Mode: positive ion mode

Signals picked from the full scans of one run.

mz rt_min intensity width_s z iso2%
579.692 4.13 2.6e4 2 - -
580.687 4.13 1.9e4 2 2 -
692.027 4.13 1.7e4 2 - -
579.039 4.13 1.6e4 2 - -
692.227 4.13 1.5e4 2 - -
571.698 4.13 1.4e4 2 - -
691.034 4.13 1.4e4 2 - -
691.236 4.13 1.3e4 2 - -
572.687 4.13 1.3e4 2 3 -
700.827 4.13 1.2e4 2 - -
580.352 4.13 1.1e4 2 2 -
691.825 4.13 1.1e4 2 1 -
693.021 4.13 9.7e3 2 - -
296.117 4.13 9.5e3 2 - -
692.426 4.13 9.4e3 2 1 -
860.520 4.13 9.2e3 2 - -
859.283 4.13 8.8e3 2 2 -
574.176 4.13 8.7e3 2 - -
691.436 4.13 8.4e3 2 - -
693.219 4.13 7.9e3 2 - -
576.683 4.13 6.7e3 2 3 -
577.682 4.13 6.4e3 1 - -
860.270 4.13 5.8e3 2 2 -
581.516 4.13 5.8e3 2 - -
591.355 4.13 5.2e3 1 3 -
573.845 4.13 5.1e3 2 - -
582.691 4.13 4.3e3 2 - -
685.199 4.13 4.2e3 1 - -
861.018 4.13 4.2e3 3 - -
577.333 4.13 3.9e3 2 2 -
587.036 4.13 2.4e4 2 2 -
587.858 4.13 1.8e4 2 3 -
701.032 4.13 1.6e4 2 - -
699.840 4.13 1.5e4 2 - -
579.533 4.13 1.4e4 3 2 -
700.040 4.13 1.4e4 2 - -
578.873 4.13 1.2e4 2 2 -
584.191 4.13 1.1e4 2 - -
586.043 4.13 1.1e4 2 2 -
587.372 4.13 1.1e4 2 - -
683.018 4.13 1.0e4 2 - -
700.630 4.13 9.8e3 2 - -
590.698 4.13 8.6e3 2 - -
578.696 4.13 8.2e3 2 - -
859.532 4.13 8.0e3 2 - -
299.110 4.13 7.9e3 3 - -
701.229 4.13 7.5e3 2 - -
871.529 4.13 7.4e3 2 - -
701.630 4.13 7.3e3 2 - -
702.027 4.13 7.1e3 2 - -
583.540 4.13 6.9e3 2 - -
710.035 4.13 6.6e3 2 - -
583.193 4.13 5.9e3 2 - -
584.360 4.13 5.5e3 1 3 -
870.046 4.13 5.5e3 2 2 -
586.707 4.13 5.2e3 2 - -
702.222 4.13 4.9e3 2 - -
591.188 4.13 4.7e3 2 - -
582.334 4.13 4.2e3 2 - -
595.197 4.14 2.0e4 2 - -
593.711 4.14 1.6e4 2 - -
586.866 4.14 1.5e4 2 3 -
700.835 4.14 1.5e4 2 - -
587.692 4.14 1.2e4 2 3 -
708.847 4.14 1.2e4 2 - -
588.691 4.14 1.1e4 2 - -
701.827 4.14 9.6e3 2 - -
595.532 4.14 8.3e3 2 - -
709.045 4.14 7.9e3 2 - -
870.288 4.14 7.9e3 2 - -
700.241 4.14 7.8e3 2 - -
699.638 4.14 7.4e3 2 - -
882.786 4.14 7.2e3 2 - -
882.533 4.14 6.9e3 2 - -
595.700 4.14 6.9e3 2 - -
585.186 4.14 5.0e3 2 - -
595.843 4.14 4.9e3 2 - -
591.046 4.14 4.7e3 1 - -
711.028 4.14 4.2e3 2 - -
873.020 4.14 4.1e3 2 - -
594.369 4.14 2.4e4 2 - -
593.546 4.14 1.8e4 2 2 -
594.205 4.14 1.8e4 2 3 -
709.638 4.14 1.6e4 2 1 -
595.363 4.14 1.5e4 2 - -
708.646 4.14 1.3e4 2 - -
718.444 4.14 1.3e4 2 - -
709.839 4.14 1.3e4 2 - -
717.656 4.14 1.2e4 2 - -
600.713 4.14 1.1e4 2 3 -
709.436 4.14 9.9e3 3 1 -
596.192 4.14 9.7e3 2 1 -
717.852 4.14 8.6e3 2 - -
718.841 4.14 8.0e3 2 - -
710.830 4.14 7.4e3 2 - -
881.546 4.14 7.3e3 2 - -
596.024 4.14 7.2e3 1 - -
881.296 4.14 7.1e3 2 - -
593.376 4.14 6.8e3 2 2 -
598.701 4.14 6.6e3 2 3 -
